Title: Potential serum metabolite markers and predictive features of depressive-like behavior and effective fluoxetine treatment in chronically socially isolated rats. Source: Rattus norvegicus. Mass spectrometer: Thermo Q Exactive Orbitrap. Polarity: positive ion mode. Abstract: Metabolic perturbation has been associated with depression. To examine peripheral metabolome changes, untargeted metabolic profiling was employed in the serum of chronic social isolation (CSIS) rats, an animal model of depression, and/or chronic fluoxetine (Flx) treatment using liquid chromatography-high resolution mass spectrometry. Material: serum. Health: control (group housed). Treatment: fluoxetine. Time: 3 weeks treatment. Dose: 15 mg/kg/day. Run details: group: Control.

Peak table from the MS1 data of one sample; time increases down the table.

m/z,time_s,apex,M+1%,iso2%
117.1020,1025,4.0e4,-,-
178.0585,1025,3.6e4,-,-
132.1017,1029,1.1e6,11,-
88.0755,1029,9.5e5,-,-
70.0651,1029,5.5e5,-,-
115.0863,1029,5.1e5,-,-
173.0781,1029,2.2e5,-,-
121.0683,1029,1.7e5,-,-
226.1157,1029,1.4e5,-,-
279.1542,1029,1.1e5,-,-
260.1963,1029,8.7e4,-,-
187.1439,1029,7.4e4,-,-
123.0913,1029,5.3e4,-,-
81.0422,1029,3.6e4,-,-
167.0893,1029,2.3e4,-,-
99.0915,1029,2.0e4,-,-
90.0548,1032,1.4e6,-,-
102.0548,1032,9.1e5,-,-
204.1339,1032,2.4e5,-,-
150.0579,1032,1.2e5,-,-
279.2019,1032,5.4e4,-,-
140.0704,1032,3.2e4,-,-
132.0765,1032,3.2e4,-,-
345.1472,1032,2.9e4,-,-
156.1017,1032,2.7e4,-,-
134.0810,1032,2.5e4,-,-
92.1101,1032,2.3e4,-,-
265.1863,1035,9.3e5,-,-
144.1381,1035,5.2e5,-,-
189.1666,1035,4.4e5,-,-
155.0788,1035,3.7e5,-,-
134.0940,1035,3.5e5,-,-
189.1735,1035,1.4e5,-,-
97.0759,1035,9.4e4,-,-
117.0675,1035,8.8e4,-,-
309.1507,1035,7.5e4,-,-
128.1432,1035,5.0e4,-,-
157.0970,1035,4.6e4,-,-
68.0495,1035,3.6e4,-,-
94.0619,1035,2.9e4,-,-
